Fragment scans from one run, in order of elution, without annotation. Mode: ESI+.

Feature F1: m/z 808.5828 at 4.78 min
{(184.0728 189)  (185.0767 7)  (337.2697 7)  (399.2529 14)  (540.2659 11)  (623.5027 160)  (649.4946 7)  (649.5173 11)  (667.5013 6)  (667.5383 9)  (772.5453 7)  (790.5698 579)  (808.5787 999)}

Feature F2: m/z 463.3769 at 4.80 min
{(59.0637 53)  (59.0701 106)  (149.1240 169)  (179.0660 93)  (341.0102 128)  (342.0050 256)  (342.0287 192)  (380.2323 135)  (381.3009 135)  (430.1112 503)  (445.3464 219)  (445.3925 146)  (446.1211 999)  (446.3983 366)}

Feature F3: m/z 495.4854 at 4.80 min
{(59.0606 122)  (60.0757 29)  (99.1025 13)  (102.1311 70)  (301.1399 22)  (412.2804 34)  (413.2657 999)  (437.4050 53)  (451.4418 36)}

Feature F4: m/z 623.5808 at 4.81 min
{(59.0628 79)  (88.1166 29)  (184.0720 27)  (227.2164 14)  (286.2541 170)  (313.2635 25)  (339.2865 43)  (502.2820 16)  (547.4913 17)  (547.5249 145)  (558.2794 17)  (605.4819 18)  (621.5235 45)  (623.5817 999)}

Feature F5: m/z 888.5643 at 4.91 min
{(385.2735 354)  (387.2901 207)  (389.3062 448)  (611.4990 67)  (699.5275 44)  (705.4842 43)  (705.5312 15)  (828.4370 18)  (828.5380 43)  (829.4812 75)  (830.5694 21)  (853.5320 45)  (871.5453 162)  (888.5626 999)}

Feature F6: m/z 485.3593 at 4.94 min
{(88.1127 15)  (102.1267 9)  (425.3139 16)  (425.3437 273)  (427.2404 6)  (483.8160 21)  (485.3618 999)}

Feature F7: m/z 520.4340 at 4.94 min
{(59.0699 63)  (88.1146 999)  (100.1142 83)  (102.1293 672)  (130.1571 141)  (371.0980 159)  (414.2677 447)}

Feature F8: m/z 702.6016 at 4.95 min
{(184.0725 507)  (185.0781 29)  (284.3365 49)  (312.3272 999)}

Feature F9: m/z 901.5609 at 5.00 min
{(623.5016 184)  (624.5057 999)  (884.5353 183)  (901.5732 366)}

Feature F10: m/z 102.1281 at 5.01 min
{(58.0701 24)  (60.0475 243)  (60.0843 364)  (74.0989 10)  (102.1296 999)}

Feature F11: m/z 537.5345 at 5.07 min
{(59.0632 427)  (88.1134 999)  (146.1512 162)  (262.2545 596)  (263.2551 505)  (281.0530 281)  (438.3814 168)  (453.2321 342)  (455.3319 257)  (477.3287 175)  (495.2652 253)  (519.4924 938)  (519.5135 511)  (520.4496 305)}

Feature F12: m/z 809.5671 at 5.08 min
{(184.0730 13)  (623.5021 120)  (624.5054 999)  (791.5741 25)}

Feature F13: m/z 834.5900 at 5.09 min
{(184.0722 73)  (184.0922 6)  (264.2671 7)  (313.2734 18)  (492.4734 13)  (604.5315 12)  (623.4965 13)  (649.5164 221)  (775.4360 6)  (775.4738 13)  (776.5190 19)  (776.5544 18)  (816.5922 142)  (834.5811 999)}

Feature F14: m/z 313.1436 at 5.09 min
{(65.0441 47)  (91.0562 888)  (91.0784 24)  (149.0247 999)  (205.0810 236)  (222.8099 19)  (222.9205 77)  (227.1987 97)  (239.0678 60)  (250.1808 81)  (296.2216 44)  (313.1394 539)}

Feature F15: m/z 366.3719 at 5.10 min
{(88.1135 323)  (95.0878 16)  (100.1162 11)  (139.0170 13)  (149.0277 13)  (201.0455 183)  (279.0942 999)  (284.2942 355)  (307.2131 29)  (331.2759 20)  (349.2742 31)  (349.2953 10)  (366.3734 705)}

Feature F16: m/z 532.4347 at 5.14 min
{(88.1099 91)  (100.1146 430)  (133.0861 73)  (143.0152 46)  (277.2133 118)  (303.2340 45)  (315.1812 46)  (329.2133 211)  (366.1677 74)  (403.2387 78)  (514.2784 58)  (515.3137 264)  (515.3576 59)  (532.4422 999)}

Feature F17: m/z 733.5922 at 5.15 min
{(125.0055 15)  (184.0723 321)  (185.0753 18)  (530.3791 10)  (592.4872 21)  (657.5284 19)  (675.5428 999)  (698.5602 15)  (715.5623 19)  (716.5367 16)}

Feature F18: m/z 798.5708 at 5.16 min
{(149.0229 51)  (167.0339 24)  (184.0736 190)  (279.1585 19)  (391.2830 223)  (408.3106 13)  (496.3420 19)  (599.5027 71)  (623.4940 20)  (625.5175 21)  (657.5048 12)  (711.4276 33)  (780.5500 357)  (798.5602 999)}

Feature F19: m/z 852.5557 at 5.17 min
{(184.0735 135)  (575.5027 117)  (735.4398 5)  (793.4622 9)  (794.5707 5)  (834.5908 31)  (835.5106 9)  (849.8405 7)  (852.5532 999)}

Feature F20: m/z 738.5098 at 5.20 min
{(184.0666 54)  (184.0799 58)  (269.2209 18)  (313.2793 105)  (348.1709 28)  (361.2663 21)  (375.2546 29)  (454.2897 32)  (549.4890 420)  (549.5160 34)  (595.4528 36)  (597.4855 400)  (623.5114 19)  (738.5135 999)}

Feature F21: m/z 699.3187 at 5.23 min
{(184.0736 834)  (262.2391 86)  (262.2665 216)  (263.2572 389)  (500.4997 238)  (518.4894 121)  (519.4822 304)  (519.5039 61)  (537.5116 62)  (640.4565 270)  (681.5128 70)  (681.5414 999)  (681.5647 671)  (681.5866 139)}

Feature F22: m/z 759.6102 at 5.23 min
{(184.0738 287)  (618.5219 19)  (683.5577 11)  (701.5606 999)}

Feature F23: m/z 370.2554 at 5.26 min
{(118.9219 122)  (162.9479 443)  (222.0251 165)  (262.2563 352)  (335.3031 85)  (361.2491 364)  (370.2572 999)}

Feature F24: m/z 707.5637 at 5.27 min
{(184.0751 19)  (186.0773 7)  (280.2780 5)  (323.2939 5)  (494.4846 62)  (500.4760 9)  (524.4998 161)  (608.4661 9)  (648.4910 252)  (707.5673 999)}

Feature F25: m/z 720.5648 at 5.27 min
{(184.0755 463)  (280.2641 160)  (461.7894 111)  (462.2958 147)  (500.4836 922)  (518.4909 999)  (519.4988 228)  (650.4139 102)  (680.4127 158)  (680.4435 310)  (681.4276 162)  (690.9931 469)  (691.0211 166)  (691.5012 194)}

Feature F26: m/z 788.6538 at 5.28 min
{(184.0731 275)  (313.2754 73)  (361.2824 19)  (599.5012 999)  (600.5234 13)  (601.5071 33)  (602.5167 41)  (603.5286 101)  (647.4921 65)  (701.5580 828)  (724.5540 14)  (730.5293 14)  (770.5208 19)  (771.5168 119)}

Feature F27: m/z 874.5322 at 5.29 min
{(146.9793 8)  (184.0741 11)  (487.2201 7)  (623.5046 12)  (649.5096 7)  (669.4950 10)  (691.4697 141)  (814.5175 10)  (815.4585 119)  (816.5708 22)  (856.5327 19)  (856.5538 12)  (871.7298 15)  (874.5359 999)}

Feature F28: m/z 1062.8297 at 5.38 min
{(184.0736 173)  (540.4752 47)  (664.4620 155)  (701.5574 999)  (702.5634 157)  (723.5380 809)  (724.5412 159)  (900.5978 78)  (1062.8156 823)}

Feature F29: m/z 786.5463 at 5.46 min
{(184.0732 28)  (601.5165 206)  (645.4872 999)}

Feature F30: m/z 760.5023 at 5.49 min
{(184.0721 438)  (185.0728 41)  (350.2675 12)  (376.2570 14)  (385.2756 34)  (573.6702 16)  (575.5001 958)  (619.4687 414)  (619.5231 40)  (701.5634 15)  (702.5618 417)  (717.4376 12)  (758.0992 40)  (760.5018 999)}

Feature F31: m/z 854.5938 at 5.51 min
{(184.0725 309)  (577.5167 999)  (591.3893 19)  (837.5444 125)  (851.8461 18)}

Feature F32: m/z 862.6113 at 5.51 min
{(184.0729 131)  (264.2666 21)  (502.5027 11)  (520.5052 52)  (585.5225 24)  (677.5502 14)  (682.5584 26)  (700.5627 10)  (804.5500 999)  (844.6102 67)}

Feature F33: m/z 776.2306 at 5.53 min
{(184.0755 314)  (281.0521 124)  (341.0210 139)  (355.0703 358)  (371.1015 337)  (429.0901 188)  (445.1207 190)  (503.1066 116)  (593.4565 109)  (689.5555 312)  (717.4481 112)  (724.5504 69)  (741.1854 169)  (776.2247 999)}

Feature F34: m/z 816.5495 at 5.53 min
{(184.0735 142)  (313.2766 6)  (599.5001 72)  (607.5095 9)  (627.5333 186)  (633.4324 8)  (633.4915 7)  (757.4164 25)  (757.4830 7)  (758.5671 41)  (778.5601 6)  (781.5205 7)  (799.5508 21)  (816.5516 999)}

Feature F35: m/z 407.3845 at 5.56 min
{(71.0882 24)  (88.1134 41)  (109.1031 45)  (127.0778 49)  (166.0878 93)  (236.0724 67)  (286.9564 24)  (378.3667 112)  (389.3711 85)  (407.3856 999)}

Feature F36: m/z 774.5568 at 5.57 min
{(184.0733 141)  (383.2763 5)  (575.5007 16)  (589.5184 118)  (599.5032 27)  (601.5171 58)  (633.4879 109)  (739.4817 8)  (756.5426 9)  (757.5334 15)  (774.5580 999)}

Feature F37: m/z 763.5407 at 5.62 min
{(184.0737 53)  (577.5201 32)  (578.5223 293)  (621.4890 75)  (622.4905 999)}

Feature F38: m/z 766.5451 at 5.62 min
{(184.0734 51)  (339.2902 14)  (577.5189 999)  (623.5020 158)  (625.5137 67)  (749.5232 103)  (766.5422 527)}

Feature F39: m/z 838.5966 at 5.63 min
{(184.0732 154)  (578.5289 6)  (625.5213 5)  (652.5336 7)  (653.5444 30)  (695.5053 6)  (696.5092 12)  (697.5063 86)  (780.5538 165)  (835.9185 7)  (838.5885 999)}

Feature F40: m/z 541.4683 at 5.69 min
{(59.0653 317)  (147.1093 47)  (265.2750 253)  (385.2645 229)  (541.4739 999)}

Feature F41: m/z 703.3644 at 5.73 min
{(86.0980 29)  (125.0001 78)  (166.0626 14)  (184.0731 999)  (184.9629 13)  (264.2683 10)  (502.4962 13)  (626.4925 13)  (685.5621 126)  (701.3269 77)}

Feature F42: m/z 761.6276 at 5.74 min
{(125.0029 11)  (184.0730 390)  (185.0750 16)  (576.5052 41)  (620.4671 11)  (620.5490 11)  (685.5590 17)  (703.5732 999)}

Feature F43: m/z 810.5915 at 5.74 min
{(184.0742 111)  (185.0778 17)  (186.0791 9)  (341.3069 33)  (372.2508 5)  (625.5168 420)  (637.5111 13)  (669.4877 15)  (669.5366 13)  (792.5673 9)  (792.5958 7)  (807.9655 10)  (810.5862 999)}

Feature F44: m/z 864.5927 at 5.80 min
{(184.0734 143)  (264.2691 9)  (520.5060 10)  (521.5205 8)  (522.5166 21)  (603.5322 6)  (604.5394 22)  (623.5079 7)  (679.5653 14)  (684.5698 11)  (806.5675 101)  (830.5768 11)  (846.6203 56)  (864.5922 999)}

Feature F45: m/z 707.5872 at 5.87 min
{(124.9996 24)  (184.0734 999)  (185.0758 439)  (186.0777 332)  (187.0814 94)  (188.0821 20)  (689.5840 34)  (705.3143 30)}

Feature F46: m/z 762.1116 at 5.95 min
{(125.0033 19)  (184.0722 220)  (185.0794 37)  (502.3123 19)  (502.3553 24)  (577.4913 20)  (577.5209 107)  (621.4832 999)  (703.4381 23)  (703.4745 46)  (703.5742 268)  (704.5723 437)  (719.4365 23)  (760.0743 83)}

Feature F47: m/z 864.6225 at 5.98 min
{(184.0737 173)  (806.5679 999)}

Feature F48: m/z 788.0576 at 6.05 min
{(184.0730 76)  (385.2704 11)  (603.5339 497)  (647.5027 999)  (729.4959 12)  (782.5539 15)  (782.5840 15)}

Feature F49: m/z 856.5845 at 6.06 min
{(184.0730 155)  (579.5338 227)  (839.5645 30)  (853.8549 8)  (856.5839 999)}

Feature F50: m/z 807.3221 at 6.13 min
{(86.0986 42)  (125.0010 101)  (166.0634 22)  (184.0740 999)  (184.8574 26)  (184.9627 46)  (185.0762 292)  (496.3406 29)  (497.3436 28)  (551.3345 19)  (624.5062 22)  (804.9967 176)}

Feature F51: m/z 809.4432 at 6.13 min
{(125.0007 39)  (184.0744 999)  (185.0772 457)  (186.0787 302)  (187.0813 38)  (806.9893 102)}

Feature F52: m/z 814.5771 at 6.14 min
{(184.0740 169)  (341.3068 5)  (628.5336 8)  (629.5474 268)  (673.5192 81)  (806.5679 419)  (811.9756 9)  (814.5695 999)}

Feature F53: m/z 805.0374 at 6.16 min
{(184.0736 999)  (185.0745 59)  (489.2362 58)  (621.4825 178)  (622.4863 80)  (623.4986 95)  (623.5204 63)  (745.4700 193)  (746.4910 132)  (782.5709 251)  (783.5619 146)  (784.5749 283)  (785.5707 82)  (786.5901 120)}

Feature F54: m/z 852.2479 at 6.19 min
{(184.0729 69)  (357.0707 40)  (371.0993 70)  (623.4989 322)  (624.5070 964)  (653.5483 120)  (667.5661 236)  (711.5164 40)  (764.5176 247)  (765.5255 999)  (792.5569 58)  (794.5803 97)  (807.5760 89)  (852.2539 240)}

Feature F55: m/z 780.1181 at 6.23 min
{(124.9995 27)  (184.0731 999)  (185.0766 158)  (186.0773 36)  (597.4856 45)  (721.4763 57)  (758.5669 116)  (759.5711 197)  (760.5776 101)  (778.0742 22)}

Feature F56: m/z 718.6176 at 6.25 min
{(125.0002 31)  (184.0734 999)  (185.0762 173)  (549.4918 19)  (575.5005 30)  (576.5118 29)  (577.5062 286)  (700.5769 35)  (716.3019 15)}

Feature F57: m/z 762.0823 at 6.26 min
{(124.9991 42)  (184.0729 999)  (185.0764 424)  (186.0772 323)  (187.0802 59)  (600.5579 23)  (621.4830 25)  (759.1519 34)}

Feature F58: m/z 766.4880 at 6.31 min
{(184.0736 155)  (339.2898 73)  (623.5020 35)  (624.5033 49)  (625.5158 999)  (758.5679 21)  (764.1100 11)}

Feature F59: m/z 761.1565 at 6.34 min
{(125.0000 36)  (184.0733 999)  (185.0760 362)  (186.0779 219)  (187.0803 26)  (759.1429 38)}

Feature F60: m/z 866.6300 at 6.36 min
{(184.0725 189)  (681.5747 32)  (783.5791 24)  (808.5811 999)  (866.6249 780)}

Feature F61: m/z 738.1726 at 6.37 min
{(164.0074 57)  (184.0742 149)  (313.2716 40)  (575.5010 255)  (576.5086 93)  (597.4853 999)  (599.5092 200)  (600.5024 57)  (600.5244 36)  (601.5089 84)  (695.4272 49)  (695.4692 162)  (716.5182 105)  (717.5345 72)}

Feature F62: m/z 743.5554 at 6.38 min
{(184.0734 23)  (313.2735 20)  (314.2775 33)  (315.2802 26)  (599.5017 11)  (600.5056 141)  (601.5116 156)  (602.5166 999)}

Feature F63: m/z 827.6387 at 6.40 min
{(184.0734 196)  (313.2740 73)  (552.3517 26)  (599.5032 999)  (600.4989 31)  (602.5063 23)  (603.5179 24)  (627.5385 38)  (628.5403 86)  (642.5534 123)  (740.5232 946)  (806.5764 45)  (808.5840 31)  (809.5830 24)}

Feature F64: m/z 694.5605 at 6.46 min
{(125.0003 8)  (184.0732 211)  (185.0757 64)  (186.0787 27)  (553.5011 11)  (579.5354 103)  (692.3373 11)  (694.5632 999)}

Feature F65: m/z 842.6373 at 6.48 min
{(184.0738 183)  (415.3150 18)  (602.5206 40)  (657.5747 143)  (659.5077 34)  (701.5477 325)  (743.5335 30)  (743.5646 27)  (759.5723 26)  (783.5001 46)  (784.5771 999)  (839.8688 18)}

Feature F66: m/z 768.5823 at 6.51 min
{(184.0746 205)  (185.0772 26)  (186.0791 12)  (339.2914 15)  (340.2949 20)  (341.2977 14)  (625.5162 49)  (626.5216 69)  (627.5253 514)  (766.1245 8)  (768.5732 999)}

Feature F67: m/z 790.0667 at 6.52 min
{(184.0735 270)  (605.5518 131)  (649.5169 999)}

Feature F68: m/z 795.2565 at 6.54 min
{(124.9998 38)  (184.0737 999)  (185.0765 395)  (186.0782 250)  (187.0802 26)  (793.0592 48)}

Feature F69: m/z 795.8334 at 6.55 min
{(125.0002 34)  (184.0737 999)  (185.0767 457)  (186.0781 318)  (187.0805 42)  (793.0597 68)}

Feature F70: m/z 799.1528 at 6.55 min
{(184.0744 999)  (185.0763 327)  (186.0787 269)  (464.3483 56)  (625.5179 68)  (740.5280 177)  (784.5785 94)  (784.6169 61)  (792.5947 128)  (793.5868 131)  (794.5836 46)  (795.6170 73)}

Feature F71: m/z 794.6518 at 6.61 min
{(125.0007 53)  (184.0739 999)  (185.0768 418)  (186.0783 178)  (551.2945 22)  (552.2997 25)  (653.5411 79)  (736.5738 20)  (792.0586 92)}

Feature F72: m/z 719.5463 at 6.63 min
{(184.0739 999)  (185.0759 149)  (577.5148 82)  (578.5208 904)  (717.2592 29)}

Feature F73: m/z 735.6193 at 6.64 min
{(86.0986 45)  (125.0008 120)  (166.0634 25)  (184.0737 999)  (184.8576 42)  (184.9631 59)  (185.0759 409)  (478.3295 21)  (479.3326 34)  (496.3384 36)  (497.3431 52)  (552.5073 28)  (733.2280 149)}

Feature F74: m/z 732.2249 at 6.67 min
{(184.0734 999)  (185.0760 90)  (551.5055 50)  (589.5159 47)  (590.5232 180)  (591.5206 464)  (714.5863 41)  (730.2441 28)}

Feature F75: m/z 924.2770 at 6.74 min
{(281.0562 92)  (341.0185 100)  (355.0704 270)  (371.1029 168)  (429.0936 172)  (445.1210 126)  (627.5333 77)  (630.6251 85)  (792.6724 407)  (836.6376 76)  (837.5973 137)  (889.2390 80)  (890.6357 308)  (924.2667 999)}

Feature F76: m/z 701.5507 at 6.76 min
{(184.0726 91)  (266.2842 48)  (279.2689 46)  (280.2708 50)  (313.2752 99)  (314.2763 66)  (337.2736 974)  (338.2775 999)  (364.2611 478)  (365.2631 454)  (460.2839 49)  (461.2856 74)  (560.5109 625)  (683.5126 91)}

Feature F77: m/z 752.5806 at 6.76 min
{(361.2732 277)  (362.2769 455)  (363.2807 288)  (364.2613 79)  (365.2638 102)  (387.2901 139)  (388.2924 242)  (389.2969 210)  (390.2769 208)  (391.2805 336)  (392.2824 181)  (610.5257 69)  (611.5349 999)  (734.5374 60)}

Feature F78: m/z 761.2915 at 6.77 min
{(86.0979 33)  (124.9996 90)  (166.0620 17)  (184.0726 999)  (184.9609 29)  (185.0748 328)  (496.3364 22)  (497.3423 25)  (505.3448 14)  (578.5202 19)  (759.1559 132)}

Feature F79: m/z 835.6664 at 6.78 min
{(86.0976 33)  (125.0003 97)  (184.0731 999)  (185.0754 368)  (524.3683 28)  (525.3746 29)  (832.9332 167)}

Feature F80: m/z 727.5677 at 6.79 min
{(337.2747 234)  (338.2779 240)  (339.2894 57)  (340.2942 53)  (363.2860 12)  (388.2582 34)  (389.2654 31)  (390.2775 136)  (391.2808 125)  (460.2835 19)  (585.5219 81)  (586.5278 999)  (709.5352 20)  (725.2333 16)}

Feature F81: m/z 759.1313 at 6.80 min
{(125.0006 30)  (184.0735 999)  (185.0753 111)}

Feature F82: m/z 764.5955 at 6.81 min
{(184.0735 107)  (185.0768 45)  (186.0774 50)  (187.0809 12)  (378.2768 17)  (379.2790 22)  (380.2864 8)  (385.2746 20)  (386.2776 42)  (387.2797 33)  (579.5353 25)  (609.5222 6)  (623.5043 157)  (764.5894 999)}

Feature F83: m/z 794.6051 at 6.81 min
{(125.0004 12)  (184.0738 278)  (185.0763 12)  (651.5342 66)  (652.5389 118)  (653.5405 698)  (792.0646 23)  (794.5952 999)}

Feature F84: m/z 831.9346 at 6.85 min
{(184.0733 850)  (185.0788 86)  (577.5132 155)  (603.5309 162)  (669.6608 61)  (744.5446 130)  (744.5811 256)  (772.5831 47)  (786.5714 66)  (788.4711 59)  (810.5983 710)  (810.6387 110)  (811.5993 999)  (812.5964 357)}

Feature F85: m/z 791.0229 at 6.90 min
{(184.0735 107)  (185.0762 39)  (186.0777 42)  (282.2784 81)  (592.5648 93)  (605.5502 55)  (606.5547 52)  (610.5752 586)  (611.5807 103)  (628.5864 999)  (629.5894 247)  (649.5175 119)  (650.5203 132)  (747.4904 42)}

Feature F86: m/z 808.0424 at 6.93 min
{(124.9980 35)  (184.0731 999)  (185.0747 143)  (603.5505 48)  (610.5673 27)  (625.5139 91)  (628.5995 24)  (749.4846 65)  (749.5148 80)  (786.5986 48)  (787.5905 96)  (787.6246 45)  (788.5933 55)  (790.6590 26)}

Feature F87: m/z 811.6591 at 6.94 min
{(86.0979 32)  (124.9999 88)  (184.0730 999)  (185.0755 394)  (524.3715 25)  (525.3734 34)  (809.0126 143)}

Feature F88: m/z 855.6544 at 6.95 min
{(184.0733 15)  (341.3052 71)  (627.5337 929)  (768.5521 999)  (797.5754 16)  (855.6561 585)}

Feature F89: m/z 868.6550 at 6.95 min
{(184.0732 106)  (627.5373 21)  (628.5395 85)  (768.5563 10)  (769.5522 85)  (808.5042 24)  (810.5995 999)  (868.6564 197)}

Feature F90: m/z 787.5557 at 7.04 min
{(86.0984 32)  (125.0006 90)  (184.0735 999)  (185.0759 400)  (524.3694 25)  (525.3745 32)  (604.5374 21)  (785.0914 151)}

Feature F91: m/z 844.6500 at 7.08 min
{(184.0736 119)  (659.5949 22)  (682.6266 10)  (786.5997 999)  (844.6473 248)}

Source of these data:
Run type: pooled QC
Data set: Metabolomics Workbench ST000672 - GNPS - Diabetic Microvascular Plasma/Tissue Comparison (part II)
